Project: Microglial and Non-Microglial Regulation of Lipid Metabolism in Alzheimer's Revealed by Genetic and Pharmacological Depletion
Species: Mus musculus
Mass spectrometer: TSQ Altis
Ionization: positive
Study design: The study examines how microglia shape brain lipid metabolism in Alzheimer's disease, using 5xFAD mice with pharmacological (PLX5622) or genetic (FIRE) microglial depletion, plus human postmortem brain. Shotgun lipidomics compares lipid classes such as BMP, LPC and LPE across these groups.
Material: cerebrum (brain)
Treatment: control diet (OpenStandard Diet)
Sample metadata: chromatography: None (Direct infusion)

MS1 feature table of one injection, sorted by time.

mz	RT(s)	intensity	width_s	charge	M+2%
918.9	337	2.2e5	13	-	-
987.3	337	2.1e5	30	-	-
674.2	338	4.9e5	8	-	-
610.2	338	3.8e5	2	-	-
895.1	338	3.6e5	5	-	-
893.6	338	3.3e5	45	-	-
930.1	338	2.6e5	14	-	-
945.6	338	2.5e5	29	-	-
997.5	338	2.1e5	9	-	-
607.8	338	1.7e5	7	-	-
895.6	339	3.1e5	52	-	-
847.2	339	3.0e5	6	-	-
873.7	339	2.8e5	38	-	-
716.1	339	2.5e5	8	-	-
633.0	339	2.5e5	5	-	-
925.4	339	2.3e5	26	-	-
958.1	339	2.1e5	18	-	-
903.7	340	3.1e5	30	1	-
719.3	340	2.7e5	14	-	-
936.7	340	2.6e5	10	-	-
892.0	340	2.3e5	14	-	-
885.1	340	2.1e5	6	-	-
897.6	341	3.3e5	18	-	-
996.2	341	2.8e5	7	1	-
868.7	341	3.1e5	81	-	-
984.6	341	2.4e5	28	-	-
948.8	341	2.4e5	67	1	-
637.0	341	2.1e5	9	-	-
918.2	341	1.7e5	5	-	-
862.5	342	6.2e5	8	1	-
970.8	342	3.0e5	58	-	-
893.4	342	2.7e5	11	-	-
962.1	342	2.5e5	27	-	-
920.1	342	2.4e5	10	-	-
926.2	342	2.3e5	18	-	-
607.0	342	1.8e5	7	-	-
743.6	343	8.2e5	19	-	-
744.7	343	7.5e5	3	-	-
691.2	343	3.8e5	6	-	-
869.4	343	3.4e5	9	1	-
923.5	343	2.7e5	26	-	-
665.5	343	2.7e5	25	-	-
994.3	343	2.4e5	42	-	-
951.1	343	2.3e5	11	-	-
993.7	343	2.3e5	25	-	-
927.1	343	2.2e5	21	-	-
620.2	343	1.4e5	6	-	-
603.5	344	7.6e5	22	-	-
674.9	344	4.6e5	4	-	-
726.7	344	3.4e5	56	-	-
998.6	344	2.3e5	20	-	-
688.2	344	1.9e5	12	-	-
650.1	344	1.8e5	7	-	-
876.1	345	3.1e5	25	-	-
866.9	345	2.9e5	28	-	-
965.1	345	2.9e5	19	-	-
718.0	345	2.6e5	16	-	-
890.2	345	2.5e5	7	-	-
636.4	345	2.5e5	34	-	-
678.0	345	2.5e5	11	-	-
618.9	345	2.4e5	7	-	-
655.0	345	2.3e5	10	-	-
956.4	345	2.3e5	6	-	-
600.9	345	2.3e5	6	-	-
625.0	345	2.2e5	9	-	-
981.2	345	2.2e5	27	-	-
916.8	345	3.4e5	44	-	-
716.6	345	3.4e5	45	-	-
880.7	345	3.1e5	51	-	-
651.6	345	3.0e5	18	-	-
641.1	345	2.6e5	6	-	-
859.3	345	2.4e5	5	-	-
707.0	345	2.3e5	9	-	-
970.3	345	2.2e5	18	-	-
612.5	346	3.8e5	50	-	-
975.9	346	2.8e5	307	1	-
651.2	346	2.7e5	15	-	-
858.0	346	2.7e5	10	-	-
952.4	346	2.1e5	13	1	-
622.5	347	5.6e5	3	-	-
623.4	347	4.4e5	50	-	-
911.9	347	3.0e5	33	-	-
935.3	347	2.5e5	14	-	-
857.6	348	3.3e5	30	-	-
830.1	348	3.3e5	7	-	-
899.8	348	3.2e5	11	-	-
915.5	348	3.1e5	10	-	-
869.7	348	3.1e5	26	-	-
925.7	348	2.6e5	4	-	-
991.6	348	2.4e5	34	-	-
662.4	348	2.4e5	10	-	-
886.5	349	4.5e5	14	-	-
887.6	349	4.4e5	8	-	-
844.7	349	4.1e5	46	-	-
665.6	349	3.3e5	8	-	-
717.5	349	3.2e5	8	-	-
883.7	349	2.9e5	43	-	-
648.6	349	2.7e5	40	-	-
919.6	349	2.7e5	17	-	-
959.0	349	2.2e5	18	-	-
968.4	349	2.2e5	51	-	-
997.5	349	1.8e5	14	-	-
667.6	349	7.3e5	4	-	-
714.3	349	3.3e5	9	-	-
885.6	349	2.8e5	12	-	-
936.3	349	2.7e5	4	1	-
948.1	349	2.5e5	46	-	-
994.0	349	2.5e5	13	-	-
961.0	349	2.2e5	9	-	-
937.0	349	1.7e5	3	-	-
943.0	350	3.5e5	5	-	-
626.6	350	2.3e5	40	-	-
991.2	350	2.1e5	8	-	-
676.5	351	4.4e5	47	-	-
943.6	351	2.7e5	33	-	-
881.8	351	2.7e5	34	-	-
966.2	351	2.6e5	21	-	-
964.7	351	2.5e5	12	-	-
624.2	351	2.1e5	11	-	-
988.2	351	2.0e5	21	-	-
699.6	352	2.3e6	4	-	-
975.3	352	3.0e5	6	-	-
884.0	352	2.5e5	9	-	-
967.8	352	2.4e5	10	-	-
974.5	352	2.4e5	18	-	-
924.1	352	2.4e5	18	-	-
648.0	353	2.6e5	9	-	-
946.7	353	2.5e5	65	-	-
866.1	353	2.3e5	9	-	-
933.0	353	2.0e5	4	-	-
996.2	353	2.0e5	6	-	-
732.7	354	3.3e5	6	-	-
724.8	354	3.3e5	6	-	-
979.1	354	2.3e5	36	-	-
965.2	354	1.8e5	4	-	-
677.5	354	4.1e5	31	-	-
980.3	354	2.8e5	27	-	-
958.6	354	2.7e5	7	-	-
611.0	354	2.5e5	17	-	-
992.6	354	2.3e5	25	-	-
992.1	354	2.3e5	16	-	-
713.6	355	8.8e5	29	-	-
712.5	355	8.5e5	3	-	-
711.4	355	5.0e5	23	-	-
717.8	355	3.7e5	7	-	-
945.8	355	2.9e5	57	-	-
634.5	355	2.6e5	43	-	-
906.1	355	2.6e5	25	-	-
917.5	355	2.4e5	9	-	-
684.3	355	2.0e5	6	-	-
879.0	355	1.9e5	5	-	-
941.0	356	5.7e5	8	-	-
940.2	356	3.1e5	8	-	-
879.7	356	3.0e5	21	-	-
726.3	356	2.9e5	10	-	-
869.4	356	2.8e5	9	-	-
950.8	356	2.6e5	6	-	-
868.4	356	2.3e5	10	-	-
967.3	356	2.2e5	8	-	-
966.5	356	2.1e5	9	-	-
900.6	357	4.0e5	50	1	-
877.6	357	3.2e5	36	-	-
824.4	357	3.1e5	12	-	-
972.7	357	3.0e5	31	1	-
827.9	357	2.8e5	14	-	-
985.8	357	2.7e5	22	-	-
900.3	357	2.5e5	9	-	-
971.9	357	2.5e5	34	-	-
938.5	357	2.5e5	43	-	-
995.7	357	2.5e5	32	-	-
963.5	357	2.1e5	12	-	-
826.9	358	3.1e5	11	-	-
918.4	358	3.0e5	8	-	-
919.9	358	2.8e5	9	-	-
721.0	358	2.6e5	18	-	-
996.5	358	2.6e5	53	-	-
960.6	358	2.5e5	10	-	-
949.0	358	2.5e5	8	-	-
866.9	358	2.4e5	13	-	-
928.3	358	2.2e5	18	-	-
607.7	358	2.0e5	18	-	-
621.1	358	4.8e5	11	-	-
620.2	358	4.3e5	9	-	-
853.1	358	3.9e5	8	-	-
889.6	358	3.4e5	13	-	-
896.2	358	2.7e5	3	-	-
860.3	358	2.6e5	6	-	-
876.9	358	2.3e5	16	-	-
955.0	358	2.3e5	7	-	-
668.1	358	2.2e5	8	-	-
986.2	358	1.6e5	8	-	-
625.3	359	4.7e5	13	-	-
927.8	359	4.0e5	29	1	-
626.3	359	3.2e5	9	-	-
624.6	359	2.9e5	33	-	-
926.7	359	2.6e5	38	-	-
924.8	359	2.5e5	13	-	-
650.0	359	1.9e5	7	-	-
661.7	360	3.2e5	21	-	-
979.5	360	2.6e5	26	-	-
953.6	360	2.5e5	21	-	-
933.4	360	2.3e5	17	-	-
952.4	360	2.3e5	14	-	-
614.5	361	4.9e5	7	-	-
945.1	361	3.5e5	25	1	-
902.6	361	3.0e5	51	-	-
931.3	361	2.4e5	12	-	-
750.8	362	4.3e5	6	-	-
986.8	362	3.5e5	16	-	-
717.4	362	3.5e5	14	-	-
930.7	362	2.8e5	44	-	-
886.3	362	2.6e5	24	-	-
961.4	362	2.5e5	6	-	-
899.2	362	3.1e5	4	-	-
678.0	362	3.1e5	11	-	-
831.1	362	3.1e5	9	-	-
890.4	362	2.7e5	9	-	-
929.5	362	2.7e5	33	-	-
969.9	362	2.6e5	32	-	-
908.0	362	2.4e5	16	-	-
934.1	362	2.4e5	41	-	-
981.7	362	2.2e5	18	-	-
853.5	363	5.2e5	6	-	-
635.2	363	3.0e5	28	-	-
826.3	363	2.9e5	10	-	-
923.6	363	2.6e5	8	-	-
661.5	364	7.0e5	19	1	-
728.7	364	3.3e5	30	-	-
939.8	364	2.8e5	62	-	-
974.0	364	2.7e5	10	1	-
910.3	364	2.7e5	5	-	-
707.2	364	2.7e5	10	-	-
975.9	364	2.7e5	25	-	-
909.2	364	2.4e5	26	-	-
967.0	364	2.2e5	8	-	-
913.1	364	2.0e5	14	-	-
663.5	365	6.6e5	4	-	-
611.7	365	3.3e5	12	-	-
951.7	365	3.3e5	25	-	-
969.2	365	2.8e5	50	-	-
872.2	365	2.5e5	14	-	-
989.5	365	1.8e5	5	-	-
919.7	366	5.1e5	3	-	-
916.1	366	2.7e5	10	-	-
918.7	366	2.7e5	32	-	-
867.9	366	2.5e5	37	-	-
983.8	366	2.5e5	19	1	-
928.7	366	2.4e5	12	-	-
979.8	366	2.4e5	6	-	-
868.4	366	2.2e5	7	-	-
901.2	366	2.2e5	6	-	-
903.1	366	1.7e5	6	-	-
704.5	366	4.0e5	61	-	-
691.2	366	2.8e5	6	-	-
895.3	366	2.7e5	10	1	-
889.7	366	2.6e5	41	-	-
940.7	366	2.6e5	23	-	-
977.8	366	2.5e5	30	-	-
856.2	366	2.4e5	4	-	-
982.2	366	2.2e5	14	-	-
904.4	367	2.6e5	6	-	-
951.9	367	2.2e5	7	-	-
966.5	367	2.1e5	9	-	-
959.2	367	2.1e5	12	-	-
733.2	367	2.0e5	5	-	-
996.2	367	1.9e5	6	-	-
715.3	368	4.5e5	14	-	-
661.9	368	2.6e5	8	-	-
984.2	368	2.2e5	7	-	-
777.3	369	4.4e5	12	-	-
874.5	369	3.1e5	30	-	-
924.1	369	3.0e5	6	1	-
639.9	369	2.9e5	5	-	-
638.9	369	2.7e5	4	-	-
894.1	369	2.5e5	17	-	-
986.3	369	2.2e5	6	-	-
664.1	369	1.6e5	8	-	-
914.4	370	4.1e5	6	-	-
854.3	370	3.8e5	7	-	-
877.8	370	2.9e5	12	-	-
893.1	370	2.4e5	12	-	-
907.2	370	2.4e5	6	-	-
923.1	370	2.3e5	13	-	-
926.2	370	2.2e5	20	-	-
674.7	370	4.3e5	4	-	-
935.9	370	4.2e5	12	-	-
897.5	370	3.5e5	18	-	-
637.7	370	3.4e5	4	-	-
971.4	370	2.9e5	41	-	-
745.7	370	2.8e5	10	-	-
881.6	370	2.8e5	20	-	-
992.8	370	2.2e5	6	-	-
976.3	370	2.1e5	18	-	-
710.1	370	2.0e5	6	-	-
746.7	371	6.5e5	21	-	-
704.8	371	3.3e5	6	-	-
887.8	371	3.1e5	44	-	-
907.5	371	3.0e5	16	1	-
647.3	371	2.9e5	6	-	-
960.9	371	2.6e5	39	-	-
932.6	371	2.6e5	53	-	-
974.3	371	2.3e5	6	-	-
970.4	371	2.0e5	10	-	-
871.4	372	2.8e5	6	-	-
998.9	372	2.5e5	17	-	-
718.3	372	2.4e5	8	-	-
729.2	372	1.7e5	6	-	-
659.6	373	1.3e6	6	-	-
750.2	373	4.8e5	19	-	-
981.5	373	3.5e5	8	-	-
895.6	373	3.3e5	19	-	-
745.1	373	3.0e5	10	-	-
891.5	373	3.0e5	54	-	-
899.1	373	2.9e5	7	-	-
637.2	373	2.8e5	13	-	-
876.3	373	2.5e5	9	-	-
939.0	373	2.3e5	18	-	-
857.2	374	3.2e5	7	-	-
864.9	374	3.0e5	6	1	-
828.1	374	2.8e5	11	-	-
944.7	374	2.7e5	19	-	-
946.2	374	2.3e5	10	-	-
674.4	374	1.3e6	6	-	-
673.9	374	8.2e5	6	-	-
972.1	374	4.0e5	6	1	-
731.8	374	3.4e5	8	-	-
667.0	374	3.0e5	14	-	-
625.8	374	2.9e5	31	-	-
986.6	374	2.7e5	14	1	-
614.1	374	2.3e5	7	-	-
609.1	374	2.2e5	18	-	-
956.4	374	2.2e5	30	-	-
857.7	375	5.3e5	21	-	-
677.1	375	3.0e5	9	-	-
948.4	375	2.1e5	14	-	-
954.4	375	2.0e5	11	-	-
605.4	376	4.1e5	15	-	-
830.9	376	3.0e5	13	-	-
912.0	376	2.8e5	19	-	-
932.0	376	2.3e5	19	-	-
859.1	376	2.2e5	7	-	-
902.1	376	1.7e5	6	-	-
853.1	377	2.7e5	14	-	-
923.7	377	2.6e5	31	-	-
998.6	377	2.5e5	16	-	-
989.1	377	2.5e5	35	-	-
915.5	378	3.7e5	5	-	-
920.6	378	2.7e5	22	-	-
928.3	378	2.2e5	13	-	-
720.5	378	5.8e5	3	-	-
719.7	378	4.9e5	10	-	-
859.4	378	2.9e5	6	-	-
727.9	378	2.9e5	10	-	-
964.0	378	2.2e5	6	-	-
990.4	378	2.2e5	6	-	-
628.0	378	2.2e5	5	-	-
656.1	378	1.6e5	10	-	-
888.6	379	4.0e5	16	-	-
888.0	379	3.9e5	7	-	-
886.8	379	3.2e5	8	-	-
653.1	379	3.1e5	6	-	-
913.3	379	2.7e5	13	-	-
895.2	379	2.3e5	7	-	-
979.0	379	2.3e5	14	-	-
981.1	379	2.2e5	13	-	-
691.5	380	4.3e5	38	-	-
886.0	380	2.8e5	5	-	-
972.5	380	2.7e5	14	1	-
999.1	380	2.5e5	17	-	-
943.1	380	2.2e5	10	-	-
977.3	380	2.2e5	14	-	-
620.0	380	2.1e5	14	-	-
925.6	381	2.7e5	22	-	-
892.0	381	2.5e5	21	-	-
903.4	381	2.1e5	14	-	-
860.1	381	1.8e5	7	-	-
623.1	382	4.3e5	10	-	-
905.6	382	4.0e5	18	-	-
827.1	382	3.6e5	10	-	-
903.6	382	3.3e5	30	-	-
900.3	382	2.7e5	18	-	-
667.8	382	2.4e5	6	-	-
941.0	382	2.3e5	13	-	-
666.1	382	2.3e5	7	-	-
698.1	382	2.0e5	19	-	-
608.7	382	1.6e5	7	-	-
871.1	382	4.0e5	10	-	-
647.6	382	3.8e5	35	-	-
748.0	382	3.7e5	5	-	-
846.0	382	3.6e5	8	-	-
727.3	382	3.3e5	16	-	-
952.7	382	3.0e5	15	-	-
870.3	382	3.0e5	20	-	-
965.1	382	2.6e5	19	-	-
938.0	382	2.5e5	14	-	-
984.6	382	2.4e5	29	-	-
873.2	382	2.2e5	28	-	-
982.5	383	3.2e5	28	-	-
958.7	383	2.8e5	24	-	-
994.6	383	2.7e5	24	-	-
